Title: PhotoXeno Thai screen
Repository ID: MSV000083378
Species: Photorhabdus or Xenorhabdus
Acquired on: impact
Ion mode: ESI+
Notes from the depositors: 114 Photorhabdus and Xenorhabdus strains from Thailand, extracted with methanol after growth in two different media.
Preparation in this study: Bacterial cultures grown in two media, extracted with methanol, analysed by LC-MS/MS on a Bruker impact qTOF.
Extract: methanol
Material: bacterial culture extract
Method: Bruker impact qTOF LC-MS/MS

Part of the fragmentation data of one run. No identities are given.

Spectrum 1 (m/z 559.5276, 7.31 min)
{"ions": {"102.0659": 487,"117.0901": 89,"124.0798": 603,"131.0690": 52,"133.0854": 999,"134.0892": 66,"144.0760": 168,"146.0934": 349,"147.0806": 95,"155.0986": 313,"166.0896": 153,"168.1066": 181,"175.0963": 61,"177.1118": 608,"178.1137": 41,"188.1022": 178,"190.1189": 91,"199.1245": 270,"210.1148": 63,"212.1334": 50,"221.1383": 385,"232.1300": 93,"243.1511": 94,"254.1420": 70,"265.1652": 185,"276.1552": 44,"309.1905": 55,"326.2436": 57}}

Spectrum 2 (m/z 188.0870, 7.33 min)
{"ions": {"97.9672": 28,"98.0595": 121,"99.0424": 27,"99.0666": 24,"100.0745": 999,"101.0780": 77,"102.0537": 49,"110.0589": 695,"111.0433": 460,"112.0477": 27,"116.0698": 23,"128.0697": 963,"129.0714": 57,"146.0803": 61,"170.0809": 53}}

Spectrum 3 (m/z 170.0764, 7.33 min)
{"ions": {"96.0435": 22,"97.0080": 22,"97.9666": 22,"98.0599": 75,"98.0930": 27,"99.0435": 35,"99.0666": 92,"100.0483": 20,"100.0743": 999,"100.0971": 41,"101.0781": 75,"109.0503": 22,"110.0590": 763,"110.0845": 30,"111.0431": 717,"111.0612": 107,"112.0465": 53,"121.0759": 61,"122.0828": 31,"128.0687": 389,"131.0258": 22,"131.0529": 23,"139.0011": 21,"152.0688": 26}}

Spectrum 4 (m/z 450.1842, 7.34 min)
{"ions": {"115.0550": 14,"122.0951": 16,"128.0693": 73,"135.0433": 23,"139.1226": 50,"147.0807": 18,"149.0578": 14,"150.0538": 15,"159.0910": 21,"166.0175": 25,"170.0818": 63,"183.1138": 22,"188.0926": 20,"190.0313": 26,"210.0739": 117,"226.1427": 18,"227.1067": 32,"241.1228": 27,"241.1541": 14,"244.1545": 20,"256.0584": 25,"295.0584": 16,"427.2905": 17,"427.7935": 21,"435.0974": 29,"436.2694": 15,"436.7697": 20,"450.1885": 999}}

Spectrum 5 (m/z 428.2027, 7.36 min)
{"ions": {"100.0745": 113,"102.0538": 21,"110.0591": 211,"111.0430": 181,"128.0699": 999,"129.0729": 77,"146.0809": 84,"170.0812": 898,"171.0847": 76,"188.0918": 335,"189.0955": 29,"241.1229": 36}}

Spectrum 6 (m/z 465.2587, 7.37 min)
{"ions": {"102.0652": 20,"122.0258": 18,"124.0799": 24,"133.0851": 29,"146.0934": 27,"157.0641": 34,"158.0966": 26,"159.0924": 37,"188.0705": 38,"195.1474": 27,"205.0977": 23,"298.6878": 24,"299.1911": 18,"323.2012": 93,"341.2101": 36,"343.1581": 25,"348.7130": 110,"349.2130": 46,"349.7181": 23,"355.2292": 55,"355.7303": 16,"372.2245": 80,"372.7260": 20,"448.2686": 214,"448.7692": 101,"449.2715": 30,"462.2328": 30,"465.2631": 999}}

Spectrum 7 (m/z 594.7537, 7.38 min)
{"ions": {"102.0663": 388,"111.0719": 41,"117.0902": 65,"124.0798": 482,"131.0693": 61,"133.0853": 999,"134.0883": 37,"144.0762": 119,"146.0928": 284,"155.0983": 360,"166.0901": 140,"168.1069": 144,"175.0960": 50,"177.1121": 568,"178.1165": 36,"188.1025": 80,"190.1201": 114,"199.1257": 193,"210.1156": 84,"212.1313": 43,"219.1202": 31,"221.1388": 291,"232.1284": 51,"243.1515": 125,"254.1430": 41,"265.1651": 138,"287.1753": 31,"309.1924": 51}}

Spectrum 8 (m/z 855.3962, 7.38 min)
{"ions": {"102.0661": 187,"110.0583": 113,"124.0814": 145,"128.0697": 109,"131.0474": 75,"133.0853": 430,"144.0764": 109,"146.0948": 119,"151.0582": 68,"166.0885": 145,"167.0770": 81,"170.0814": 713,"171.0844": 91,"177.1123": 125,"177.1427": 66,"188.0916": 999,"189.0950": 156,"221.1365": 76,"241.1229": 188,"242.1251": 82,"243.1497": 123,"265.1619": 79,"296.0750": 93,"309.1708": 93,"382.7126": 66,"453.7798": 69,"776.1918": 72,"820.2112": 85}}

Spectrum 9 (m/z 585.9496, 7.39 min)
{"ions": {"102.0662": 358,"117.0905": 51,"124.0795": 415,"131.0695": 51,"133.0851": 999,"134.0893": 44,"144.0758": 199,"146.0931": 333,"155.0983": 322,"166.0901": 200,"168.1067": 178,"175.0952": 56,"177.1121": 565,"178.1158": 41,"188.1024": 180,"190.1192": 68,"199.1251": 193,"210.1158": 131,"212.1319": 35,"221.1382": 289,"232.1295": 131,"243.1527": 117,"254.1429": 49,"265.1642": 89,"276.1549": 53,"287.1776": 37,"303.0990": 85,"309.1899": 61}}

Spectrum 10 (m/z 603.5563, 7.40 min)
{"ions": {"102.0663": 421,"117.0900": 82,"124.0798": 465,"133.0851": 999,"134.0892": 49,"144.0766": 218,"146.0932": 360,"155.0985": 321,"166.0898": 214,"168.1073": 211,"175.0960": 64,"177.1121": 622,"178.1157": 48,"188.1028": 167,"190.1203": 75,"199.1248": 243,"210.1157": 129,"212.1334": 51,"221.1392": 344,"232.1288": 101,"235.7926": 59,"243.1515": 147,"254.1421": 96,"265.1648": 160,"279.8186": 51,"309.1703": 52,"513.1995": 86,"561.2024": 64}}

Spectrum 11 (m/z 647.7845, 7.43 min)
{"ions": {"102.0663": 368,"113.0584": 39,"117.0906": 97,"124.0798": 428,"131.0696": 71,"133.0853": 999,"134.0888": 50,"144.0762": 142,"146.0931": 321,"155.0984": 253,"166.0901": 156,"168.1069": 165,"175.0964": 42,"177.1122": 626,"178.1150": 45,"188.1035": 126,"190.1201": 85,"199.1252": 229,"210.1165": 77,"212.1339": 51,"221.1386": 303,"232.1296": 70,"243.1510": 147,"254.1430": 62,"265.1641": 153,"276.1559": 38,"287.1756": 42,"309.1912": 81}}

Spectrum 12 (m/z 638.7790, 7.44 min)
{"ions": {"102.0664": 463,"117.0906": 103,"124.0796": 509,"131.0693": 66,"133.0855": 999,"134.0886": 58,"144.0758": 148,"146.0936": 337,"155.0987": 346,"166.0903": 163,"168.1069": 220,"175.0963": 63,"177.1123": 657,"178.1154": 43,"188.1033": 158,"190.1201": 77,"199.1254": 260,"210.1162": 111,"212.1340": 48,"221.1385": 390,"232.1287": 120,"235.7940": 46,"243.1513": 160,"254.1429": 69,"265.1644": 188,"287.1743": 45,"309.1904": 83,"353.2159": 38}}

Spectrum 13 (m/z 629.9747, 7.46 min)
{"ions": {"102.0659": 457,"117.0901": 106,"124.0799": 534,"131.0702": 87,"133.0852": 999,"134.0891": 44,"144.0759": 189,"146.0933": 453,"155.0979": 287,"166.0899": 220,"168.1071": 213,"175.0963": 75,"177.1124": 643,"178.1159": 55,"188.1025": 147,"190.1207": 111,"199.1256": 265,"210.1165": 155,"212.1325": 55,"221.1386": 348,"232.1295": 105,"235.7942": 44,"243.1508": 161,"254.1411": 100,"265.1651": 139,"276.1555": 67,"309.1909": 92,"460.2721": 57}}

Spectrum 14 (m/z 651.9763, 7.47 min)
{"ions": {"102.0668": 343,"111.0721": 42,"117.0904": 69,"124.0799": 450,"131.0694": 67,"133.0853": 999,"134.0891": 56,"144.0763": 154,"146.0932": 312,"155.0986": 278,"166.0901": 141,"168.1073": 138,"177.1122": 615,"178.1151": 44,"188.1036": 144,"190.1195": 89,"199.1255": 161,"210.1171": 97,"212.1337": 58,"221.1388": 253,"232.1302": 54,"243.1506": 123,"254.1430": 84,"265.1644": 119,"276.1554": 49,"309.1909": 52,"353.2179": 42,"460.2702": 49}}

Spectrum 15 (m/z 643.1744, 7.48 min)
{"ions": {"102.0660": 392,"117.0907": 100,"124.0800": 464,"131.0695": 73,"133.0856": 999,"144.0764": 176,"146.0931": 333,"155.0982": 261,"166.0900": 153,"168.1070": 163,"175.0967": 54,"177.1124": 687,"178.1166": 48,"188.1026": 125,"190.1195": 73,"199.1254": 185,"210.1172": 135,"212.1329": 71,"221.1386": 318,"232.1304": 94,"234.1462": 36,"243.1507": 134,"254.1421": 40,"265.1649": 121,"276.1559": 56,"309.1910": 72,"460.2707": 80,"460.7750": 39}}

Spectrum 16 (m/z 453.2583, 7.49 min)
{"ions": {"112.0850": 56,"119.0843": 64,"133.0855": 53,"147.0808": 119,"148.1108": 37,"151.0389": 263,"155.0983": 38,"159.0917": 61,"181.1335": 41,"188.0708": 67,"192.0642": 38,"222.1110": 59,"239.1385": 60,"242.1380": 63,"308.1612": 208,"319.1283": 38,"319.1581": 67,"322.1757": 75,"341.7064": 77,"342.2085": 56,"343.2264": 47,"360.2237": 50,"363.7250": 134,"364.2272": 54,"434.3020": 68,"436.2697": 164,"436.7697": 80,"453.2640": 999}}

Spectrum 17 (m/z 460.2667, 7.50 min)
{"ions": {"112.0861": 10,"119.0852": 11,"126.1017": 33,"147.0799": 34,"148.1112": 28,"159.0916": 30,"188.0708": 36,"195.1494": 31,"205.0970": 27,"253.1663": 19,"293.6949": 27,"318.1817": 10,"333.1740": 29,"348.7133": 148,"349.2155": 57,"349.7179": 11,"350.2373": 76,"350.7386": 26,"367.2306": 52,"367.7315": 18,"370.7323": 17,"400.2247": 12,"434.7633": 12,"443.2768": 335,"443.7783": 171,"444.2794": 45,"458.1918": 26,"460.2706": 999}}

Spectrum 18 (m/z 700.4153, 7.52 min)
{"ions": {"102.0663": 370,"117.0902": 121,"124.0798": 420,"131.0709": 86,"133.0853": 999,"144.0764": 188,"146.0933": 323,"155.0985": 246,"166.0898": 153,"168.1068": 176,"177.1122": 683,"188.1031": 184,"190.1198": 143,"199.1248": 213,"210.1163": 124,"212.1331": 72,"221.1385": 322,"232.1288": 122,"243.1515": 174,"254.1440": 125,"265.1641": 145,"276.1560": 65,"309.1914": 60,"355.2709": 88,"460.2719": 120,"460.7731": 60,"698.0613": 129,"698.3932": 125}}

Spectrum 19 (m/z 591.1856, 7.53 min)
{"ions": {"102.0664": 442,"111.0720": 35,"117.0898": 85,"124.0798": 499,"131.0700": 50,"133.0853": 999,"134.0885": 54,"144.0763": 118,"146.0929": 384,"155.0985": 314,"166.0899": 148,"168.1072": 202,"175.0966": 45,"177.1121": 604,"178.1155": 33,"188.1036": 100,"190.1195": 96,"199.1253": 220,"210.1164": 72,"212.1326": 59,"219.1219": 30,"221.1382": 322,"232.1294": 65,"243.1513": 151,"254.1433": 46,"265.1648": 163,"309.1917": 61,"460.2716": 53}}

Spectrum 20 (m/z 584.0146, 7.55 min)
{"ions": {"102.0663": 490,"111.0716": 42,"117.0904": 84,"124.0798": 575,"131.0694": 73,"133.0853": 999,"134.0888": 64,"144.0760": 126,"146.0931": 400,"155.0988": 261,"166.0898": 173,"168.1068": 159,"175.0967": 41,"177.1123": 637,"178.1148": 43,"188.1028": 96,"190.1203": 105,"199.1250": 171,"207.7863": 46,"210.1159": 82,"221.1387": 237,"232.1287": 49,"243.1524": 136,"254.1434": 40,"265.1646": 131,"303.1002": 50,"309.1902": 52,"460.2692": 49}}

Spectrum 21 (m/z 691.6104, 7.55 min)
{"ions": {"102.0664": 362,"117.0895": 111,"124.0802": 413,"131.0694": 88,"133.0853": 999,"134.0878": 62,"144.0762": 147,"146.0930": 375,"155.0981": 244,"166.0905": 258,"168.1071": 192,"177.1123": 579,"178.1143": 62,"188.1025": 160,"190.1211": 109,"199.1243": 168,"210.1171": 194,"212.1331": 64,"221.1394": 257,"232.1303": 88,"235.7920": 63,"243.1513": 164,"254.1426": 70,"265.1665": 128,"309.1919": 77,"355.2699": 94,"460.2702": 146,"460.7727": 109}}

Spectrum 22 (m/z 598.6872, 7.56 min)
{"ions": {"102.0663": 353,"117.0909": 54,"124.0799": 390,"131.0691": 42,"133.0852": 735,"134.0882": 51,"144.0760": 113,"146.0932": 296,"155.0986": 210,"166.0898": 104,"168.1069": 149,"177.1121": 451,"188.1033": 109,"190.1195": 77,"199.1256": 178,"210.1160": 71,"212.1330": 43,"221.1391": 209,"232.1297": 49,"243.1517": 79,"254.1420": 54,"265.1648": 114,"443.2768": 77,"443.7780": 56,"460.2715": 999,"460.7722": 547,"461.2725": 205,"461.7732": 54}}

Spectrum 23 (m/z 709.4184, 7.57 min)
{"ions": {"102.0664": 309,"113.0592": 76,"117.0905": 92,"124.0797": 489,"131.0700": 46,"133.0853": 999,"134.0891": 74,"144.0768": 191,"146.0934": 239,"155.0986": 285,"166.0907": 197,"168.1070": 210,"177.1119": 707,"178.1145": 65,"188.1022": 188,"190.1201": 114,"199.1256": 208,"210.1173": 140,"212.1336": 72,"221.1383": 299,"232.1286": 98,"243.1519": 137,"254.1427": 98,"265.1624": 122,"276.1534": 44,"309.1889": 106,"460.2696": 79,"707.8007": 44}}

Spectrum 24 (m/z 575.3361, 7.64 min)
{"ions": {"102.0664": 754,"111.0719": 49,"113.0584": 34,"115.0740": 36,"117.0901": 68,"124.0798": 568,"131.0690": 42,"133.0851": 999,"134.0886": 64,"144.0768": 167,"146.0931": 287,"155.0982": 164,"159.1015": 23,"166.0897": 107,"168.1063": 88,"175.0962": 31,"177.1118": 355,"188.1028": 72,"190.1199": 23,"193.1111": 25,"199.1243": 41,"210.1171": 41,"221.1384": 60,"254.1433": 22,"265.1644": 23,"295.1310": 32,"299.1652": 452,"300.1685": 77}}

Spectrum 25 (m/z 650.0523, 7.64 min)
{"ions": {"102.0663": 371,"113.0583": 33,"117.0904": 121,"124.0798": 534,"131.0701": 75,"133.0850": 999,"134.0879": 52,"144.0763": 134,"146.0931": 373,"155.0985": 237,"166.0897": 174,"168.1068": 179,"175.0950": 56,"177.1123": 581,"178.1168": 51,"188.1017": 144,"190.1207": 96,"199.1253": 182,"210.1163": 84,"212.1333": 68,"221.1382": 294,"232.1287": 70,"243.1514": 113,"254.1444": 66,"265.1644": 157,"276.1561": 48,"298.1684": 40,"309.1906": 72}}

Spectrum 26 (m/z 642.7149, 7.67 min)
{"ions": {"102.0663": 335,"117.0904": 114,"124.0796": 533,"131.0691": 93,"133.0852": 999,"134.0889": 61,"144.0764": 209,"146.0932": 453,"155.0986": 243,"166.0895": 265,"168.1064": 272,"177.1120": 709,"188.1030": 170,"190.1202": 113,"193.1110": 55,"199.1254": 190,"210.1159": 102,"212.1333": 79,"221.1385": 306,"232.1298": 103,"243.1496": 153,"254.1425": 68,"265.1645": 161,"287.1734": 57,"309.1927": 56,"639.3635": 63,"639.6077": 95,"639.8585": 67}}

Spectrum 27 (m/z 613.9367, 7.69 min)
{"ions": {"102.0662": 663,"111.0719": 43,"113.0586": 36,"115.0749": 30,"117.0901": 87,"122.0623": 23,"124.0798": 595,"131.0694": 60,"133.0852": 999,"134.0886": 69,"144.0764": 187,"146.0932": 292,"155.0986": 150,"166.0900": 138,"168.1067": 147,"175.0954": 39,"177.1119": 403,"178.1156": 32,"188.1030": 102,"190.1194": 33,"199.1242": 41,"210.1164": 39,"221.1389": 80,"232.1295": 36,"254.1431": 31,"265.1644": 22}}

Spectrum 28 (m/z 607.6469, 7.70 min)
{"ions": {"102.0661": 562,"111.0723": 49,"113.0584": 45,"115.0744": 27,"117.0904": 102,"124.0800": 609,"131.0696": 64,"133.0854": 999,"134.0887": 52,"144.0761": 189,"146.0931": 253,"149.0851": 21,"155.0983": 157,"159.1014": 25,"166.0903": 165,"168.1077": 68,"175.0958": 26,"177.1119": 329,"178.1148": 51,"188.1028": 81,"190.1196": 55,"193.1097": 25,"199.1257": 47,"210.1166": 32,"221.1379": 66,"232.1304": 35,"254.1423": 27,"265.1619": 24}}

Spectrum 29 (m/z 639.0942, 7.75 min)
{"ions": {"98.0588": 28,"102.0662": 255,"117.0901": 45,"124.0798": 223,"127.0855": 32,"131.0699": 28,"133.0852": 399,"144.0763": 92,"145.0968": 58,"146.0932": 124,"155.0987": 69,"166.0901": 63,"168.1068": 39,"177.1117": 153,"179.1428": 215,"180.1472": 30,"188.1033": 35,"199.1246": 30,"221.1380": 32,"224.1392": 102,"225.1233": 282,"242.1501": 31,"280.1899": 75,"345.1587": 167,"346.1439": 64,"363.1694": 999,"364.1726": 127,"624.3411": 38}}

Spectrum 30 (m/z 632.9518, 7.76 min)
{"ions": {"102.0663": 671,"111.0722": 36,"113.0590": 59,"115.0739": 23,"117.0899": 72,"124.0798": 454,"131.0698": 31,"133.0852": 999,"134.0887": 42,"144.0767": 147,"146.0936": 254,"155.0989": 159,"166.0901": 131,"168.1074": 123,"175.0944": 39,"177.1120": 340,"178.1155": 22,"188.1041": 70,"190.1199": 29,"193.1107": 26,"199.1257": 44,"210.1157": 42,"221.1385": 82,"232.1299": 30,"243.1390": 69,"254.1425": 22,"265.1635": 34}}

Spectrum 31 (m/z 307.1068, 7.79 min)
{"ions": {"105.0686": 100,"112.0205": 199,"116.0155": 999,"117.0185": 48,"117.0568": 45,"117.0683": 38,"118.0113": 39,"118.0641": 63,"119.0845": 102,"125.0279": 30,"128.0614": 75,"129.0687": 84,"130.0644": 127,"131.0719": 182,"144.0108": 193,"144.0803": 44,"146.0959": 92,"155.0718": 25,"156.0800": 45,"161.0419": 83,"162.0220": 211,"170.0963": 58,"171.1039": 63,"175.0453": 32,"176.0528": 58,"204.0843": 158,"239.0486": 36,"307.1111": 69}}

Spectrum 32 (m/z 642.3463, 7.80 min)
{"ions": {"102.0662": 396,"113.0578": 51,"117.0894": 61,"124.0796": 396,"131.0686": 65,"133.0852": 779,"134.0887": 47,"144.0762": 109,"145.0966": 53,"146.0928": 232,"155.0973": 91,"166.0907": 126,"168.1070": 94,"175.0958": 49,"177.1120": 271,"179.1429": 234,"188.1020": 77,"221.1382": 71,"224.1397": 71,"225.1229": 267,"243.1384": 194,"280.1905": 79,"345.1579": 175,"346.1447": 62,"363.1697": 999,"364.1723": 173,"365.1674": 48,"642.3511": 146}}

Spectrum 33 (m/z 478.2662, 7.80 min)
{"ions": {"102.0664": 176,"117.0907": 39,"124.0811": 114,"126.1016": 34,"133.0852": 236,"144.0757": 32,"146.0929": 48,"155.0845": 42,"155.0951": 28,"168.1056": 43,"177.1137": 84,"183.0814": 42,"184.1147": 29,"188.0718": 29,"205.0982": 42,"221.1378": 45,"311.6953": 29,"348.7184": 125,"362.0794": 31,"379.2458": 29,"385.2311": 46,"385.7299": 39,"424.0327": 42,"447.2789": 31,"461.2755": 254,"461.7777": 138,"462.2818": 44,"478.2700": 999}}

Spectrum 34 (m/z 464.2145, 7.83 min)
{"ions": {"102.0662": 168,"107.0476": 97,"119.0853": 72,"120.0801": 82,"124.0813": 179,"129.0686": 227,"133.0846": 271,"137.0440": 90,"147.0786": 119,"157.0656": 292,"188.0705": 215,"193.1327": 90,"194.1340": 83,"212.1079": 162,"213.1098": 103,"252.1813": 85,"258.1132": 999,"259.1151": 248,"301.1946": 85,"343.1945": 79,"348.7151": 208,"351.2424": 98,"443.2813": 82,"444.2801": 184,"444.7896": 100,"445.7900": 112,"461.2766": 143,"461.7786": 186}}

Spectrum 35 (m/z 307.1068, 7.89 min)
{"ions": {"105.0687": 63,"112.0207": 124,"115.0538": 41,"116.0154": 999,"117.0180": 56,"118.0120": 55,"118.0651": 47,"119.0846": 65,"125.0287": 43,"128.0603": 77,"129.0677": 160,"130.0648": 127,"131.0716": 252,"136.9729": 39,"144.0105": 168,"144.0834": 42,"146.0972": 83,"147.0263": 43,"161.0422": 59,"162.0217": 213,"170.0959": 53,"171.1031": 69,"174.0360": 43,"176.0531": 56,"204.0834": 212,"205.0858": 51,"246.2235": 68,"274.2158": 46}}

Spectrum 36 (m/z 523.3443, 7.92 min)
{"ions": {"102.0663": 819,"111.0723": 46,"113.0593": 45,"115.0735": 43,"117.0896": 83,"124.0793": 729,"133.0852": 999,"134.0882": 54,"143.0651": 56,"144.0763": 214,"145.0971": 40,"146.0930": 312,"155.0988": 141,"158.1529": 39,"166.0901": 71,"168.1068": 105,"173.1158": 40,"175.0961": 66,"177.1123": 448,"193.1589": 160,"210.1180": 44,"216.1321": 53,"221.1381": 54,"234.1448": 39,"245.1524": 323,"246.1561": 63,"294.2062": 123,"295.2084": 60}}

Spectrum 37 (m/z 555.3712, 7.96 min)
{"ions": {"102.0660": 754,"111.0717": 44,"117.0899": 83,"124.0800": 499,"129.1012": 437,"131.0696": 62,"133.0852": 999,"134.0883": 90,"144.0759": 125,"146.0926": 260,"155.0990": 121,"166.0909": 65,"168.1064": 96,"177.1121": 227,"193.1587": 468,"194.1626": 85,"241.1672": 50,"242.1493": 61,"244.1658": 131,"245.1499": 60,"259.1768": 121,"262.1761": 489,"263.1791": 85,"266.2113": 43,"276.2310": 64,"294.2062": 191,"537.3643": 72,"555.3754": 274}}

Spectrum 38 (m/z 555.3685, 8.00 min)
{"ions": {"102.0664": 765,"111.0718": 73,"115.0738": 39,"117.0907": 61,"122.0617": 61,"124.0800": 467,"129.1011": 91,"131.0702": 85,"133.0854": 999,"134.0891": 66,"144.0762": 96,"146.0934": 252,"155.0984": 107,"166.0906": 118,"168.1070": 92,"177.1120": 323,"178.1139": 47,"188.1037": 35,"190.1205": 50,"193.1586": 136,"210.1157": 61,"221.1383": 75,"232.1292": 35,"244.1673": 50,"262.1752": 157,"263.1782": 29,"294.2054": 64,"296.0780": 56}}

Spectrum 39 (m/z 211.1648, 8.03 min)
{"ions": {"95.0484": 107,"95.0844": 243,"97.0274": 96,"97.0643": 117,"98.0576": 207,"105.0419": 71,"107.0489": 56,"107.0841": 227,"109.0647": 88,"109.1004": 143,"111.0429": 999,"111.0797": 159,"112.0464": 72,"113.0590": 405,"114.0899": 105,"119.0860": 58,"121.0629": 122,"125.0583": 157,"135.1159": 76,"137.0979": 93,"138.1268": 72,"139.0754": 84,"140.0801": 52,"154.0717": 99,"169.1219": 120,"195.1382": 937,"196.1407": 205,"209.1545": 188}}

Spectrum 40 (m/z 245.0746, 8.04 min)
{"ions": {"95.0137": 122,"95.0486": 126,"95.0843": 779,"97.0271": 999,"98.0598": 279,"99.0427": 350,"105.0685": 174,"109.1009": 276,"115.0541": 298,"117.0693": 791,"118.0701": 122,"119.0854": 138,"120.0805": 122,"123.0071": 122,"128.0612": 226,"129.0686": 717,"131.0478": 205,"131.0850": 417,"139.0730": 200,"141.0694": 160,"143.0869": 169,"154.0724": 317,"155.0854": 214,"159.0793": 548,"160.0820": 143,"183.1180": 141,"185.0938": 122,"196.1680": 114}}

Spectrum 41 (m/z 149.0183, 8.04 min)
{"ions": {"95.0475": 24,"95.0845": 27,"99.0121": 30,"99.9625": 37,"102.0450": 54,"103.0528": 999,"104.0556": 201,"105.0424": 181,"105.0664": 43,"106.0355": 46,"106.0459": 69,"107.0459": 54,"107.0616": 33,"108.0790": 33,"113.0726": 45,"114.9746": 28,"115.0538": 40,"117.0553": 70,"117.0715": 24,"121.0395": 99,"123.0670": 21,"128.0509": 40,"131.0465": 108,"132.0575": 52,"133.9595": 36,"134.9196": 42,"135.1066": 31,"137.1092": 34}}

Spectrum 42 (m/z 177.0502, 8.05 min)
{"ions": {"95.0595": 202,"96.0434": 94,"100.8940": 175,"101.0006": 314,"101.9882": 139,"102.9932": 130,"103.0528": 233,"104.0261": 85,"105.0440": 116,"107.0481": 130,"108.9939": 130,"115.0519": 452,"117.0721": 260,"119.0831": 90,"120.0558": 99,"121.0308": 448,"121.0861": 99,"128.0640": 112,"129.0706": 152,"132.9724": 94,"134.9547": 94,"142.0652": 99,"148.8413": 139,"149.0231": 999,"149.0736": 116,"150.0244": 134,"158.0653": 143,"165.0282": 112}}

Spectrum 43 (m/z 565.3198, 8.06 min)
{"ions": {"102.0662": 796,"111.0717": 56,"117.0894": 152,"124.0797": 694,"131.0688": 86,"133.0853": 999,"134.0887": 54,"144.0762": 270,"146.0931": 324,"149.0862": 48,"155.0984": 147,"166.0901": 219,"168.1066": 82,"177.1121": 389,"188.1021": 99,"190.1193": 44,"199.1268": 43,"210.1159": 55,"221.1385": 68,"228.1599": 140,"238.1801": 48,"254.1413": 44,"341.2066": 65,"354.2392": 42,"355.2221": 150,"356.2545": 77,"359.2179": 105,"565.3237": 189}}

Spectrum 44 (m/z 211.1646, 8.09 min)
{"ions": {"95.0476": 204,"95.0850": 208,"96.0860": 67,"97.0268": 281,"97.0631": 205,"98.0587": 152,"99.0426": 497,"105.0415": 69,"105.0689": 101,"107.0494": 93,"107.0844": 351,"109.0638": 165,"109.0999": 120,"111.0424": 999,"111.0789": 117,"112.0448": 86,"113.0584": 395,"119.0848": 103,"121.0631": 105,"123.0792": 112,"125.0589": 234,"127.0740": 146,"137.0962": 72,"139.0741": 125,"154.0741": 67,"195.1384": 662,"196.1397": 119,"209.1532": 199}}

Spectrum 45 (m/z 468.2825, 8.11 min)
{"ions": {"102.0661": 51,"124.0808": 55,"126.1015": 49,"133.0858": 106,"146.0938": 27,"157.0620": 22,"159.0943": 22,"177.1131": 41,"188.0694": 34,"195.1495": 26,"205.0970": 25,"233.0934": 24,"262.1427": 22,"271.1996": 24,"301.7110": 36,"318.1817": 21,"348.7131": 129,"349.2133": 75,"358.2520": 70,"358.7574": 32,"375.2462": 55,"375.7471": 21,"400.2291": 21,"449.3321": 24,"451.2930": 313,"451.7955": 109,"452.2959": 41,"468.2863": 999}}

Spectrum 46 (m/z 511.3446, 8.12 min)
{"ions": {"95.0488": 86,"99.0788": 95,"102.0660": 771,"103.0688": 67,"111.0708": 44,"113.0566": 53,"115.0743": 65,"117.0900": 87,"124.0801": 526,"129.1009": 345,"131.0687": 43,"133.0852": 999,"134.0878": 87,"138.0332": 42,"144.0762": 160,"146.0932": 216,"147.1110": 63,"155.1007": 73,"166.0891": 99,"171.1001": 48,"177.1121": 392,"188.1031": 45,"193.1591": 401,"194.1620": 65,"201.1239": 113,"218.1503": 382,"294.2059": 136,"511.3492": 146}}

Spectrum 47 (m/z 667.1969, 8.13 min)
{"ions": {"102.0664": 627,"111.0721": 55,"113.0582": 61,"117.0897": 142,"124.0798": 580,"131.0684": 54,"133.0851": 999,"134.0898": 71,"144.0766": 233,"146.0936": 315,"155.0985": 130,"166.0909": 142,"168.1068": 123,"177.1122": 417,"178.1143": 53,"185.1649": 43,"188.1024": 98,"190.1200": 41,"199.1244": 86,"199.1815": 51,"210.1167": 70,"213.1603": 67,"221.1186": 41,"221.1399": 66,"227.1761": 42,"265.1640": 41,"326.2436": 49,"377.1856": 51}}

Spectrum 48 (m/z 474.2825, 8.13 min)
{"ions": {"102.0669": 659,"109.0754": 124,"112.0859": 207,"114.0885": 128,"119.0858": 295,"124.0796": 486,"126.1017": 207,"133.0845": 553,"146.0934": 222,"159.0878": 121,"163.0555": 126,"177.1116": 241,"187.0868": 140,"195.1483": 293,"216.1015": 360,"233.1287": 335,"253.1684": 153,"308.1617": 119,"333.1768": 126,"362.7277": 544,"363.2308": 214,"379.2418": 121,"414.2350": 168,"448.7758": 168,"457.2922": 999,"457.7946": 578,"458.3034": 205,"474.2887": 882}}

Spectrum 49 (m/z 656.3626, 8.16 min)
{"ions": {"98.0586": 24,"102.0664": 140,"117.0895": 31,"124.0795": 127,"133.0851": 222,"144.0760": 50,"145.0963": 55,"146.0935": 69,"155.0990": 26,"166.0900": 42,"168.1063": 26,"177.1120": 93,"188.1028": 30,"193.1587": 195,"207.1122": 26,"224.1391": 86,"225.1234": 246,"226.1270": 24,"242.1497": 36,"294.2057": 75,"328.1323": 25,"345.1592": 155,"346.1440": 68,"363.1697": 999,"364.1725": 148,"365.1672": 49,"638.3567": 42,"656.3666": 128}}

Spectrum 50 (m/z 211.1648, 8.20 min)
{"ions": {"95.0479": 176,"95.0841": 327,"97.0270": 309,"97.0631": 99,"98.0583": 48,"99.0430": 999,"99.0789": 50,"100.0463": 48,"105.0679": 57,"107.0476": 91,"107.0844": 106,"109.0637": 116,"109.0993": 96,"111.0432": 580,"111.0796": 56,"112.0481": 50,"113.0588": 293,"121.0645": 83,"123.0792": 269,"125.0585": 162,"125.0956": 42,"126.0657": 71,"127.0741": 162,"137.0949": 58,"139.0746": 160,"195.1384": 150,"196.1415": 44,"209.1540": 59}}

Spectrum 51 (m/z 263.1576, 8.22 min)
{"ions": {"100.0213": 289,"104.0542": 250,"106.0722": 250,"107.0485": 329,"115.0518": 223,"117.0708": 237,"119.0865": 440,"121.0997": 296,"125.0970": 204,"128.0612": 243,"131.0492": 315,"134.0155": 223,"135.0847": 210,"141.0706": 329,"145.1187": 296,"145.9814": 210,"150.9508": 237,"165.0279": 204,"186.0992": 223,"190.0742": 204,"191.0868": 808,"192.0941": 999,"204.0941": 243,"220.0874": 545,"243.1857": 204,"259.1669": 243,"261.1250": 302,"263.1614": 624}}
